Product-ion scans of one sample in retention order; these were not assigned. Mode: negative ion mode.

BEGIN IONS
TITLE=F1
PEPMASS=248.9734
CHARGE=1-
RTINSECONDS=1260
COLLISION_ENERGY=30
103.9212 5
228.9904 5
248.9735 999
END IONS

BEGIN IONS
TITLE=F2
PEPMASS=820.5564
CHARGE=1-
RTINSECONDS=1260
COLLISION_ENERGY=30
168.0441 92
255.2332 158
256.2366 154
267.2329 242
268.2360 142
269.2496 244
270.2520 244
281.2488 999
282.2523 672
283.2535 171
295.2644 210
296.2679 221
331.2646 826
438.2999 113
END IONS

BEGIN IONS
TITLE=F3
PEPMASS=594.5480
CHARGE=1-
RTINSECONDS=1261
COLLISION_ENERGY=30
118.1337 901
218.1569 864
234.2182 835
255.7982 889
561.4391 999
END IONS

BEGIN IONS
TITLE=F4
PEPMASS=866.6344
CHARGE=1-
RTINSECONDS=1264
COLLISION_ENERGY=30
285.2590 71
329.2491 999
330.2532 43
476.3503 49
494.3623 136
END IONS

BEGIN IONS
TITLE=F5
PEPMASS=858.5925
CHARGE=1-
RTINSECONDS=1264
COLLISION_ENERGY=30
112.9868 999
END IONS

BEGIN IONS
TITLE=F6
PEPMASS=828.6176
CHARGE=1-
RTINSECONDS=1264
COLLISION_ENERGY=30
109.1177 40
116.9996 44
168.0437 47
245.0264 45
279.2331 64
305.2490 335
319.2647 999
400.3535 40
448.3192 48
650.0109 41
791.1035 43
END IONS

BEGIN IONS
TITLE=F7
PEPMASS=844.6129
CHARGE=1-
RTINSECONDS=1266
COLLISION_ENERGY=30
168.0441 171
224.0709 50
255.2334 999
267.2331 173
269.2486 222
281.2487 874
293.2488 56
295.2647 433
304.2361 55
307.2642 576
308.2681 74
321.2802 652
494.3228 46
672.7623 46
END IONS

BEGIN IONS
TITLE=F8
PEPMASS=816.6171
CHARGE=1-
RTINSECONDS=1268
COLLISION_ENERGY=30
281.2488 999
492.3462 61
END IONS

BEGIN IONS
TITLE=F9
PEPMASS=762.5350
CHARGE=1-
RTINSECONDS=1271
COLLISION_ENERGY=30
78.9594 270
152.9968 498
255.2333 897
283.2645 999
419.2574 195
437.2678 110
END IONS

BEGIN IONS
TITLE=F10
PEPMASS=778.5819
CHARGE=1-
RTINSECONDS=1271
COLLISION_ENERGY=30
78.9595 44
168.0442 43
255.2331 49
329.2492 225
330.2525 75
331.2657 181
357.2804 999
420.2892 54
438.2998 111
718.5980 44
END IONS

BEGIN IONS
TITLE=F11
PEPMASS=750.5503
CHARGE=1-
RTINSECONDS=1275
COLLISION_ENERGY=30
140.0128 46
259.2432 105
303.2333 999
446.3047 64
464.3152 153
END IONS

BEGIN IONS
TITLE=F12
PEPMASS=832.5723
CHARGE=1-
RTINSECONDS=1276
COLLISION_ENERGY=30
112.9868 999
255.2332 200
269.2491 155
281.2489 65
295.2642 78
END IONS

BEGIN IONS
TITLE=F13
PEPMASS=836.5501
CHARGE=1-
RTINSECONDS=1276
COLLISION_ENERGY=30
140.0128 43
283.2649 357
305.2491 999
END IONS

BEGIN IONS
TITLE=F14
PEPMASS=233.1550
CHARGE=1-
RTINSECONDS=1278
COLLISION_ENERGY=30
83.0508 17
233.1551 999
END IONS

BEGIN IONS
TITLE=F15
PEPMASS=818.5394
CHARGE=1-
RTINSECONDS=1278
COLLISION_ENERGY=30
255.2332 271
259.2421 42
267.2331 156
281.2485 258
282.2521 103
295.2648 177
303.2333 999
307.2645 286
308.2682 338
309.2706 48
446.3059 49
464.3158 127
END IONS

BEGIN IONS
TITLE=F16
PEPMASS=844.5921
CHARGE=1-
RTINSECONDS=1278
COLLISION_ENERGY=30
140.0129 88
196.0384 73
279.2334 877
281.2490 295
283.2433 390
283.2647 248
293.2491 579
295.2646 220
297.2805 335
307.2646 66
327.2332 269
329.2493 656
337.3118 999
526.5259 60
END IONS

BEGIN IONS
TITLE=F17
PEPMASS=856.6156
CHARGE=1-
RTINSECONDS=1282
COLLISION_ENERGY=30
168.0440 52
283.2645 261
305.2490 999
END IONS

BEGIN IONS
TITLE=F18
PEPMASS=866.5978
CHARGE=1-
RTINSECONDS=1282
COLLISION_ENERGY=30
78.9594 634
152.9967 712
175.1312 101
281.2479 151
305.2487 418
309.3156 115
329.2499 165
337.3112 999
361.3112 468
482.7098 117
512.8942 114
533.2177 115
534.0479 107
635.8834 105
END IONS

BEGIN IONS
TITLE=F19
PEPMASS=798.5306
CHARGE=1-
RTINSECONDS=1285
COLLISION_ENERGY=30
267.2329 390
269.2485 301
281.2488 999
282.2520 95
283.2643 101
END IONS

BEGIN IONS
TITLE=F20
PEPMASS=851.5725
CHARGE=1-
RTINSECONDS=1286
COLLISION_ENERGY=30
60.9498 122
70.0217 127
78.9594 158
152.9968 265
241.0119 819
247.7697 121
255.2327 129
269.2480 533
283.2643 999
419.2582 159
518.0272 130
618.4620 135
767.3943 141
851.5758 179
END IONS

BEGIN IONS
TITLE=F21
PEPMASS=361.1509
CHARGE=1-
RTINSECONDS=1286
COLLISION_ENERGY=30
81.0722 220
87.0094 430
99.0461 999
123.9017 244
241.9536 208
311.9742 240
END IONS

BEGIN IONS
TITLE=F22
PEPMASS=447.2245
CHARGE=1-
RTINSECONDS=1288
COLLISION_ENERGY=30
53.9203 134
69.1022 999
73.9135 141
74.1062 169
80.9539 169
87.0094 166
246.1949 153
359.7829 161
364.3037 170
366.7147 164
END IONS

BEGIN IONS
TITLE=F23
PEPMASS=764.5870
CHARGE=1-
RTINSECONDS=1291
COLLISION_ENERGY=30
255.2332 999
331.2647 99
466.3307 64
END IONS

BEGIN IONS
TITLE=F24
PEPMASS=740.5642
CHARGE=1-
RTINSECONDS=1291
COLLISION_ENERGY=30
305.2490 139
319.2646 999
420.2889 50
438.2994 109
END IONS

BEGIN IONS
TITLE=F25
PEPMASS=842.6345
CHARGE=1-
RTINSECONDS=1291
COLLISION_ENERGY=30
70.0144 100
305.2486 114
333.2804 999
END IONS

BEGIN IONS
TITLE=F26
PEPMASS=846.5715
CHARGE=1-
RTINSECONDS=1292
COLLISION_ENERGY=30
285.2585 54
329.2490 999
448.3193 53
466.3300 119
END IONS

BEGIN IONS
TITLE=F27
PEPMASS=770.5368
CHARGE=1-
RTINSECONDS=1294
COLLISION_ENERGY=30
255.2333 999
281.2489 944
438.2997 88
END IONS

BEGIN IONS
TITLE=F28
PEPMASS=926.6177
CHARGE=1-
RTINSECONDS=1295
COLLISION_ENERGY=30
112.9867 999
END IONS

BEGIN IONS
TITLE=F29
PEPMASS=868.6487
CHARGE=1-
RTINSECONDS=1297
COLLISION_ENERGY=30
133.9621 125
227.7539 136
255.2332 539
305.2489 900
333.2798 999
644.1074 145
825.7065 160
END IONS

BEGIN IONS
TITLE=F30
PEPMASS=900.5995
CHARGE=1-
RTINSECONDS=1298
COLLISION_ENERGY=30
112.9867 999
END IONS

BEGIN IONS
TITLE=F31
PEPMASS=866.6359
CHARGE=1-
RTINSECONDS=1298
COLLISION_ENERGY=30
152.9968 415
283.2642 425
301.2171 122
329.2490 190
333.2799 62
350.9129 57
359.2956 999
401.6865 62
420.2939 57
464.3145 92
536.6295 59
591.5035 59
593.4877 60
861.2069 58
END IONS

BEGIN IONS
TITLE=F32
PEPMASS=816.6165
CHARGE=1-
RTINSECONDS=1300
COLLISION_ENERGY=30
279.2331 999
281.2487 415
283.2643 86
307.2648 417
494.3609 41
END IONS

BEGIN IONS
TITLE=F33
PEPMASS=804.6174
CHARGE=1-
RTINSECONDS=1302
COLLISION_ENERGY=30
255.2334 125
281.2488 999
282.2520 52
295.2646 48
480.3474 48
END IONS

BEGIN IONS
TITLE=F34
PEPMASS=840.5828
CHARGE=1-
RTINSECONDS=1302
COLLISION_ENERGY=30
78.9594 321
152.9968 604
283.2645 999
305.2491 408
311.2964 251
329.7179 45
333.2804 235
419.2573 157
437.2681 122
END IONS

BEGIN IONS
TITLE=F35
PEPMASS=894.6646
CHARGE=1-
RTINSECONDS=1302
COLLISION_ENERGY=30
359.2960 999
492.3464 82
END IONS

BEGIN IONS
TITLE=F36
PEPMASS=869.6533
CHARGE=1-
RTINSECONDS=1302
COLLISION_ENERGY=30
227.8342 217
240.8764 198
255.2333 999
256.2359 260
306.2536 295
319.2639 337
333.2804 984
334.2834 920
359.2959 439
360.2995 422
562.6831 205
712.2496 200
853.6564 224
853.9384 230
END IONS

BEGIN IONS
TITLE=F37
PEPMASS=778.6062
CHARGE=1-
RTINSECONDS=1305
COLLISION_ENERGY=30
255.2332 840
269.2486 999
329.2491 299
333.2806 51
466.3307 123
480.3458 56
END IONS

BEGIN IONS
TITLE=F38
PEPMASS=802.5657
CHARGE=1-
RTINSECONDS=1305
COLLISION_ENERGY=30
78.9594 329
152.9967 535
267.2329 53
281.2488 811
283.2645 999
295.2645 567
297.2801 84
419.2567 188
437.2676 133
478.3305 93
END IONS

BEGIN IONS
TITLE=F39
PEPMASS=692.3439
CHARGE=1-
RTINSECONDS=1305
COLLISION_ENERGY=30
367.3587 999
END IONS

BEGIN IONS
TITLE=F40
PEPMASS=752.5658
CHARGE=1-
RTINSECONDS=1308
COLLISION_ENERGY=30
303.2333 275
331.2651 41
333.2803 999
436.2838 86
466.3301 50
END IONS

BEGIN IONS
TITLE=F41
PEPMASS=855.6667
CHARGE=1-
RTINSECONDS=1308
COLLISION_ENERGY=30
78.9594 375
122.9864 47
168.0440 999
795.6434 854
796.6476 124
END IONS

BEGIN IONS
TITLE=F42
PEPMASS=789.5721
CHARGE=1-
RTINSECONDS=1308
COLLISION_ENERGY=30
78.9595 54
152.9968 155
255.2332 43
281.2486 262
283.2645 416
284.2679 58
295.2645 999
END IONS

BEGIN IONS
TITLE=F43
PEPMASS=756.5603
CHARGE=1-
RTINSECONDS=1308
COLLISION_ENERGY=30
212.0487 100
266.9776 100
279.2332 659
281.2487 204
283.2646 185
293.2480 999
297.2798 229
304.1995 97
307.2646 153
308.2672 149
445.1489 114
458.9178 102
470.6501 100
654.9590 113
END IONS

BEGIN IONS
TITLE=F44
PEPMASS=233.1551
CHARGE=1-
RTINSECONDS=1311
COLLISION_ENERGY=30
83.0507 14
233.1551 999
END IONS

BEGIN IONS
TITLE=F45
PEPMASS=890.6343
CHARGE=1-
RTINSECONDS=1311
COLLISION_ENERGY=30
106.0955 119
127.0144 146
199.8978 123
215.2256 132
278.9267 133
283.2429 259
327.2338 999
363.2969 126
520.3779 224
713.8472 136
END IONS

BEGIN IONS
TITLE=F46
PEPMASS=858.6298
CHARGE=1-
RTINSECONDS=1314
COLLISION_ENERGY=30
78.9594 86
168.0439 185
224.0696 72
253.2176 41
255.2332 712
281.2488 558
283.2645 399
307.2646 999
309.2803 294
335.2959 533
798.6516 62
END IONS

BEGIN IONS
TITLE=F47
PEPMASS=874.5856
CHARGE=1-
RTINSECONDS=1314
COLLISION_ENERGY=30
87.0094 58
112.9867 999
END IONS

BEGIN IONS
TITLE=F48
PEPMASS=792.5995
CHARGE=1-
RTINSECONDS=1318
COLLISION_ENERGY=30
188.7890 47
212.1794 47
249.1880 51
285.2583 93
325.0432 48
327.9113 51
329.2492 999
331.2640 52
357.2802 251
372.1244 51
419.3057 56
426.4474 48
480.3456 94
677.4006 60
END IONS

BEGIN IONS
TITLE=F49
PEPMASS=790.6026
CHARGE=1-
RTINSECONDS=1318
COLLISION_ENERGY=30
236.1418 87
253.2176 793
255.2332 414
281.2492 999
329.2487 185
343.9999 85
372.8629 89
391.8856 95
472.8919 95
502.4446 87
539.4693 85
611.8884 89
721.8298 98
771.9587 103
END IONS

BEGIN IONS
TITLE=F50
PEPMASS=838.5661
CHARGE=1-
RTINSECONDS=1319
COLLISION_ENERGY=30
253.2177 84
281.2488 999
309.2802 499
END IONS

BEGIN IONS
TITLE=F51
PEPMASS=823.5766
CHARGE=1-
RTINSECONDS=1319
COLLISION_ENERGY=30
61.9882 999
255.2332 142
405.2784 178
END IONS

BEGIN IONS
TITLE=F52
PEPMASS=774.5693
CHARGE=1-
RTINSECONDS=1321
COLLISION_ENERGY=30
78.9594 212
281.2491 87
282.2520 113
283.2548 70
405.2780 999
423.2891 127
END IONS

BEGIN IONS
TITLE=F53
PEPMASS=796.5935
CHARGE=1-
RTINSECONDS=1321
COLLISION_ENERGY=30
78.9594 305
94.8617 43
168.0440 603
169.0471 45
253.2172 227
255.2331 334
279.2329 354
281.2488 999
283.2638 186
307.2645 171
335.2954 639
389.9991 45
443.4482 45
754.0214 43
END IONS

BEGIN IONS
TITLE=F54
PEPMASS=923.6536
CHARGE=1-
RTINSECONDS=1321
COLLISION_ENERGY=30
69.9052 97
69.9070 52
112.9867 999
END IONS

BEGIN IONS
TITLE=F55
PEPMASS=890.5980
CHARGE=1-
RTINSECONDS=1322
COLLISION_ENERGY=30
78.9595 222
115.0000 51
128.9606 241
152.9968 571
172.0113 51
214.0686 57
255.2331 257
327.2332 107
339.3272 999
528.9461 52
616.8144 63
623.3326 50
689.2120 53
887.9371 55
END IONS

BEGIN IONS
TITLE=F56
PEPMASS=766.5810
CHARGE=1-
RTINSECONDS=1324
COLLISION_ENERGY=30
164.1734 59
171.8266 71
182.0703 60
183.9589 56
196.1810 57
303.2334 999
304.2365 78
317.2479 82
331.2642 272
361.4325 64
539.1560 70
657.0474 72
END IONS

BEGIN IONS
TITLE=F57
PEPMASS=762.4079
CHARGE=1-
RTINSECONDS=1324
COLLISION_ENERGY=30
58.7299 67
80.2742 66
92.6035 63
97.2609 999
108.4649 64
112.3947 63
124.7654 69
129.2421 65
134.6508 62
148.3463 63
176.9826 61
194.4457 63
583.5099 68
606.5837 72
END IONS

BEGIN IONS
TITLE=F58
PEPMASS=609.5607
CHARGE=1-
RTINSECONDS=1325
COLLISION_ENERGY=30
75.8982 753
105.1160 771
126.8630 947
178.8629 804
425.3018 915
436.4143 856
457.4686 999
522.2745 907
END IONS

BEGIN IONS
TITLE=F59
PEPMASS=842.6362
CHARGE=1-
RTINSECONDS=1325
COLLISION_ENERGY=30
305.2489 999
333.2798 230
494.3615 139
829.3759 40
END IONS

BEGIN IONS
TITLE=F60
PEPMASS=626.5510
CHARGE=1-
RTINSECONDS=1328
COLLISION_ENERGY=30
61.9883 999
97.2600 163
97.2634 132
END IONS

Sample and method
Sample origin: Homo sapiens
Instrument: Thermo Q Exactive Orbitrap
Study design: Untargeted lipidomics of MiaPaCa-2 pancreatic cancer cells compared between control and cystine limitation stress adapted (CLSA) cells. The study asks how chronic cystine limitation reprograms lipid metabolism.
This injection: strain: MiaPaCa-2; extract: methanol/MTBE/water lipid extraction (upper MTBE phase); material: pancreatic cancer cells; chromatography: Reversed phase; Cadenza CD-C18 HPLC column (3.0 μm) 2.0 mm i.d. x 150 mm length (Imtakt, CD025)
Dataset: The effects of cystine limitation stress adaptation (CLSA) to lipidomics changes in pancreatic cancer cells
